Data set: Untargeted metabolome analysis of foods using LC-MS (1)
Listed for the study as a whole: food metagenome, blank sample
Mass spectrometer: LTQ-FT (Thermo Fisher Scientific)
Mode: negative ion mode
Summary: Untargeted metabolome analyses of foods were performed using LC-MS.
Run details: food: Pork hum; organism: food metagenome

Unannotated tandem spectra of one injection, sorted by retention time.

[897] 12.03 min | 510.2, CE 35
high (above 50% of base peak) at m/z 379.3; 243.3.
mid (15-50%) at m/z 346.1; 383.3; 373.1; 374.1.
low (below 15%) at m/z 493.4; 270.4.

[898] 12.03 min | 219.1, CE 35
high (above 50% of base peak) at m/z 181.0.
low (below 15%) at m/z 183.1.

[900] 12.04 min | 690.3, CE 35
high (above 50% of base peak) at m/z 558.8.
mid (15-50%) at m/z 652.6; 427.4.
low (below 15%) at m/z 297.0; 575.5; 428.2.

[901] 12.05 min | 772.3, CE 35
high (above 50% of base peak) at m/z 689.6.
mid (15-50%) at m/z 509.2; 625.1; 531.2; 441.3; 734.7; 742.3; 641.4; 640.8; 379.3.
low (below 15%) at m/z 590.2; 329.9.

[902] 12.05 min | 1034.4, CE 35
high (above 50% of base peak) at m/z 1013.9; 1016.9.
mid (15-50%) at m/z 860.7.

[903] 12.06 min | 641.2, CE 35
high (above 50% of base peak) at m/z 379.3.
mid (15-50%) at m/z 592.6.

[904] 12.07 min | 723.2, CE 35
high (above 50% of base peak) at m/z 705.1.
mid (15-50%) at m/z 577.7.

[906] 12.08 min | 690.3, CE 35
high (above 50% of base peak) at m/z 558.7.
low (below 15%) at m/z 296.9; 325.4; 345.0; 427.7.

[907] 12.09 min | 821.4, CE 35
high (above 50% of base peak) at m/z 802.9.
mid (15-50%) at m/z 703.4; 801.9; 801.1; 312.1.

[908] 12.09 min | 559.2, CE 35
high (above 50% of base peak) at m/z 297.0.
mid (15-50%) at m/z 347.2; 427.9.
low (below 15%) at m/z 339.1; 244.3; 427.2; 198.7; 214.3; 498.9; 541.4; 180.9; 443.2.

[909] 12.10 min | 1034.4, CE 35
high (above 50% of base peak) at m/z 1014.4; 1016.5.
mid (15-50%) at m/z 995.3; 896.5.

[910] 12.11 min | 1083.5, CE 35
high (above 50% of base peak) at m/z 1063.1.

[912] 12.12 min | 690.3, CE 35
high (above 50% of base peak) at m/z 427.5; 559.0; 297.1.
low (below 15%) at m/z 523.1.

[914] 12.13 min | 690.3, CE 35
high (above 50% of base peak) at m/z 561.1.
mid (15-50%) at m/z 428.4; 430.1; 297.0.

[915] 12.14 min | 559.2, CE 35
high (above 50% of base peak) at m/z 297.0; 427.6; 347.2.
mid (15-50%) at m/z 541.3; 515.3; 346.0.
low (below 15%) at m/z 443.4.

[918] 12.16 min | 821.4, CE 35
high (above 50% of base peak) at m/z 690.5.
mid (15-50%) at m/z 803.0.

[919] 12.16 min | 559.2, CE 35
high (above 50% of base peak) at m/z 297.1; 347.1; 427.9.
mid (15-50%) at m/z 386.2.
low (below 15%) at m/z 541.3; 522.7.

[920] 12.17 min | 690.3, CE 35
high (above 50% of base peak) at m/z 560.9; 429.8.
mid (15-50%) at m/z 299.0; 425.0.
low (below 15%) at m/z 673.3.

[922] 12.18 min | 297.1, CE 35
high (above 50% of base peak) at m/z 165.9.
low (below 15%) at m/z 129.9.

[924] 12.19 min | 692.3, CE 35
high (above 50% of base peak) at m/z 560.4; 429.8.
mid (15-50%) at m/z 561.3.

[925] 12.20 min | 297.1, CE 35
high (above 50% of base peak) at m/z 166.0.
low (below 15%) at m/z 130.0; 279.0; 168.1.

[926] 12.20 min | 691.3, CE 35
high (above 50% of base peak) at m/z 560.1; 346.2.
mid (15-50%) at m/z 646.5; 385.2; 468.3; 559.5; 448.4; 661.3; 593.1.
low (below 15%) at m/z 673.3.

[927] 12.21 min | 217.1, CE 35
high (above 50% of base peak) at m/z 181.0.
mid (15-50%) at m/z 199.0.

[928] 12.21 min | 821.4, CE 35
high (above 50% of base peak) at m/z 792.8; 484.5.
mid (15-50%) at m/z 736.3; 804.5; 793.8; 805.6; 704.4; 452.2; 485.3.
low (below 15%) at m/z 735.5; 614.2; 500.5; 558.4; 674.5.

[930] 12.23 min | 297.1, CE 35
high (above 50% of base peak) at m/z 166.0.
low (below 15%) at m/z 130.0; 168.0; 279.1.

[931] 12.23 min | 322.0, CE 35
high (above 50% of base peak) at m/z 211.0.

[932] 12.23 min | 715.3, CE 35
high (above 50% of base peak) at m/z 448.2.
low (below 15%) at m/z 453.1; 370.3.

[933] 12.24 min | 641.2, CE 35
high (above 50% of base peak) at m/z 297.2.
mid (15-50%) at m/z 610.8; 605.7; 606.4.
low (below 15%) at m/z 554.3; 623.2; 243.9; 510.0.

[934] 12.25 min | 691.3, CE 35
high (above 50% of base peak) at m/z 448.2; 346.2; 559.7.
mid (15-50%) at m/z 385.1; 347.3; 405.6.
low (below 15%) at m/z 466.3; 344.3; 425.2; 579.2; 408.6; 312.8; 447.0; 603.3.

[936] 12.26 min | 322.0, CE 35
high (above 50% of base peak) at m/z 210.9.

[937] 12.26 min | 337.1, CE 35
high (above 50% of base peak) at m/z 277.1.
low (below 15%) at m/z 157.0.

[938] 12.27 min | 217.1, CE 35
high (above 50% of base peak) at m/z 181.0.
mid (15-50%) at m/z 199.0.

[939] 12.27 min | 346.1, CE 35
high (above 50% of base peak) at m/z 211.0.
low (below 15%) at m/z 193.0; 151.0.

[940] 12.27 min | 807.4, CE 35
high (above 50% of base peak) at m/z 509.3; 531.2; 544.9; 761.9.
mid (15-50%) at m/z 462.1; 406.0; 427.9; 771.2; 489.4; 461.1; 395.3; 463.2.

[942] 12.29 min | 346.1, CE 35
high (above 50% of base peak) at m/z 210.9.
low (below 15%) at m/z 151.0.

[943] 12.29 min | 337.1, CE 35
high (above 50% of base peak) at m/z 277.2.

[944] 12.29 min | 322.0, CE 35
high (above 50% of base peak) at m/z 211.0.

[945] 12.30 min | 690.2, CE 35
high (above 50% of base peak) at m/z 346.1.

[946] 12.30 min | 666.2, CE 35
high (above 50% of base peak) at m/z 322.2.
low (below 15%) at m/z 381.3; 606.5; 443.1; 631.4; 537.3; 399.0; 535.0.

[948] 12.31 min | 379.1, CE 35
high (above 50% of base peak) at m/z 343.1.

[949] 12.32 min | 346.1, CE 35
high (above 50% of base peak) at m/z 210.9.
low (below 15%) at m/z 151.0; 193.0.

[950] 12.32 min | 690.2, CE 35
high (above 50% of base peak) at m/z 346.1.

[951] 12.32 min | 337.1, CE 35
high (above 50% of base peak) at m/z 277.1.

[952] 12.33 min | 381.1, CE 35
high (above 50% of base peak) at m/z 343.2.
mid (15-50%) at m/z 344.2.
low (below 15%) at m/z 345.2.

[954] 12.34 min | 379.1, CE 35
high (above 50% of base peak) at m/z 343.2.

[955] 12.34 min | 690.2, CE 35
high (above 50% of base peak) at m/z 346.1.

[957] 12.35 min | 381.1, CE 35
high (above 50% of base peak) at m/z 343.1.
mid (15-50%) at m/z 344.1.
low (below 15%) at m/z 345.2.

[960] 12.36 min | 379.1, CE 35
high (above 50% of base peak) at m/z 343.1.

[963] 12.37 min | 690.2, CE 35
high (above 50% of base peak) at m/z 346.1.
mid (15-50%) at m/z 424.0; 448.2.
low (below 15%) at m/z 347.1; 593.3.

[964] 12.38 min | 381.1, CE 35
high (above 50% of base peak) at m/z 343.1.
mid (15-50%) at m/z 344.1.
low (below 15%) at m/z 345.1.

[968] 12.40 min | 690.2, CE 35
high (above 50% of base peak) at m/z 346.1.
mid (15-50%) at m/z 347.2; 448.1; 424.2.

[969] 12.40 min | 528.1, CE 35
high (above 50% of base peak) at m/z 346.2.
mid (15-50%) at m/z 510.1; 393.0; 396.3; 337.2; 511.1; 279.1; 491.1; 490.1; 408.2; 489.1; 347.4.
low (below 15%) at m/z 261.1; 492.0.

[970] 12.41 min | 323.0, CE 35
high (above 50% of base peak) at m/z 211.0.
low (below 15%) at m/z 280.1; 96.8; 212.0.

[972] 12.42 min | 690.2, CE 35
high (above 50% of base peak) at m/z 346.1.
mid (15-50%) at m/z 347.2.
low (below 15%) at m/z 448.1; 424.0.

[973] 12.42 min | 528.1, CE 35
high (above 50% of base peak) at m/z 346.3; 489.3; 392.9; 337.1.
mid (15-50%) at m/z 510.3; 493.2; 396.3; 490.0; 343.1; 427.3; 261.1; 492.2; 397.3; 491.5.

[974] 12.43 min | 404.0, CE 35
high (above 50% of base peak) at m/z 346.1.
mid (15-50%) at m/z 368.1.

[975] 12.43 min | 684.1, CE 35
high (above 50% of base peak) at m/z 337.2; 647.2.
mid (15-50%) at m/z 338.2; 648.4.
low (below 15%) at m/z 323.1; 665.6; 324.0; 586.0; 277.2; 468.4; 459.8; 339.4; 439.0.

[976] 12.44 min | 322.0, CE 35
high (above 50% of base peak) at m/z 211.0.
low (below 15%) at m/z 280.0; 212.0; 96.8.

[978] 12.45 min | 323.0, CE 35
high (above 50% of base peak) at m/z 211.0.
low (below 15%) at m/z 280.1; 212.0; 96.8.

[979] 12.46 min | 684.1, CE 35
high (above 50% of base peak) at m/z 337.1; 647.3.
mid (15-50%) at m/z 338.2; 648.3; 339.2.
low (below 15%) at m/z 586.1; 439.1; 346.2; 417.1; 441.2; 323.1.

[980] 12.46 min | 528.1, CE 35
high (above 50% of base peak) at m/z 346.2.
mid (15-50%) at m/z 337.1; 510.1; 491.5; 490.2; 393.1.
low (below 15%) at m/z 426.0; 492.5; 489.3; 347.1; 395.6; 353.4; 368.3; 475.4.

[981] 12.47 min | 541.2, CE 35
high (above 50% of base peak) at m/z 505.3.

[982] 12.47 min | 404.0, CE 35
high (above 50% of base peak) at m/z 346.1.
mid (15-50%) at m/z 368.1.
low (below 15%) at m/z 385.1.

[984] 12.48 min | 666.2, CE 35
high (above 50% of base peak) at m/z 322.1.
mid (15-50%) at m/z 211.0.
low (below 15%) at m/z 337.3.

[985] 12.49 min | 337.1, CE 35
high (above 50% of base peak) at m/z 277.1.
mid (15-50%) at m/z 278.1.

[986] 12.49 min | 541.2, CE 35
high (above 50% of base peak) at m/z 505.2.

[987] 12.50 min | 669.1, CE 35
high (above 50% of base peak) at m/z 346.2.
mid (15-50%) at m/z 426.2.
low (below 15%) at m/z 323.1; 337.2; 425.3; 325.4.

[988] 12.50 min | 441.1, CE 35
high (above 50% of base peak) at m/z 343.2.
low (below 15%) at m/z 337.1; 423.2.

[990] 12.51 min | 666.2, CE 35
high (above 50% of base peak) at m/z 322.1.
mid (15-50%) at m/z 211.0.
low (below 15%) at m/z 337.1.

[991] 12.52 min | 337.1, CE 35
high (above 50% of base peak) at m/z 277.1.
mid (15-50%) at m/z 278.1.

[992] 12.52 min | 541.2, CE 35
high (above 50% of base peak) at m/z 505.2.

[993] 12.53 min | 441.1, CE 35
high (above 50% of base peak) at m/z 343.1.
low (below 15%) at m/z 337.2; 405.1; 403.1; 423.2.

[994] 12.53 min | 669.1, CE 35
high (above 50% of base peak) at m/z 346.2.
low (below 15%) at m/z 322.2; 323.1; 324.2; 426.1; 211.0; 425.1; 424.1; 633.3.

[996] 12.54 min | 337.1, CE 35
high (above 50% of base peak) at m/z 277.1.
mid (15-50%) at m/z 278.1.

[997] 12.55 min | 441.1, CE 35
high (above 50% of base peak) at m/z 343.1.
low (below 15%) at m/z 337.2; 423.3; 402.1; 404.1; 405.2.

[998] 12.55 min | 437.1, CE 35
high (above 50% of base peak) at m/z 401.1.
low (below 15%) at m/z 256.9; 259.1; 391.2; 306.1; 322.5; 332.2; 317.6; 337.3; 419.2.

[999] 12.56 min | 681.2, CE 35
high (above 50% of base peak) at m/z 337.1.
mid (15-50%) at m/z 644.7; 642.9; 300.9; 663.0.
low (below 15%) at m/z 583.1; 606.3; 395.1; 318.9; 550.1; 414.2; 397.1; 320.1; 338.1.

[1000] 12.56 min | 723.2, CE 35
high (above 50% of base peak) at m/z 379.1; 687.0; 337.2.
mid (15-50%) at m/z 362.1; 439.1; 338.3; 440.2; 705.1; 685.3; 378.3; 466.1.
low (below 15%) at m/z 591.9; 649.5; 380.0.

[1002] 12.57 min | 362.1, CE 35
high (above 50% of base peak) at m/z 211.0.
low (below 15%) at m/z 325.2.

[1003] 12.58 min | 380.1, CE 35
high (above 50% of base peak) at m/z 343.2; 344.1.
mid (15-50%) at m/z 322.1.

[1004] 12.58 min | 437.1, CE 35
high (above 50% of base peak) at m/z 399.1; 418.3; 401.2; 419.0.
mid (15-50%) at m/z 364.9; 305.1; 377.1; 239.1; 340.8; 303.0; 315.9; 257.0; 308.0; 243.1.

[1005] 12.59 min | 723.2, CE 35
high (above 50% of base peak) at m/z 337.1; 439.2.
mid (15-50%) at m/z 362.1; 379.1; 440.0; 338.2; 687.2; 685.0; 705.2.
low (below 15%) at m/z 625.2; 380.0; 397.1; 686.3; 339.2.

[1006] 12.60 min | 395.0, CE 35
high (above 50% of base peak) at m/z 337.1.

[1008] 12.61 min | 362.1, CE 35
high (above 50% of base peak) at m/z 211.0.

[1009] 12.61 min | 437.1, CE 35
high (above 50% of base peak) at m/z 301.1; 419.0; 418.3.
mid (15-50%) at m/z 400.9; 339.3; 363.4; 378.4; 365.2; 420.3.
low (below 15%) at m/z 322.9; 400.3; 393.2; 293.0; 288.1.

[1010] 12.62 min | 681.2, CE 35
high (above 50% of base peak) at m/z 337.0.
mid (15-50%) at m/z 644.8; 583.2; 369.2; 643.1.
low (below 15%) at m/z 319.0; 362.1; 396.1; 550.0; 509.3; 623.1; 301.0; 501.4; 545.4.

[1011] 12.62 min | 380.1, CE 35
high (above 50% of base peak) at m/z 344.2.
mid (15-50%) at m/z 343.1; 322.1.

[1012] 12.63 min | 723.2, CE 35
high (above 50% of base peak) at m/z 337.1.
mid (15-50%) at m/z 338.1; 439.2; 440.2; 362.2; 687.1; 379.2.
low (below 15%) at m/z 649.4; 705.3; 685.1; 603.4; 378.6; 277.2; 480.2.

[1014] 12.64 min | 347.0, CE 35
high (above 50% of base peak) at m/z 211.0.
low (below 15%) at m/z 151.0; 193.1; 329.1.

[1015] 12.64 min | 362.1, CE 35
high (above 50% of base peak) at m/z 211.0.

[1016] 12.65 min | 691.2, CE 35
high (above 50% of base peak) at m/z 347.1.
mid (15-50%) at m/z 346.1.
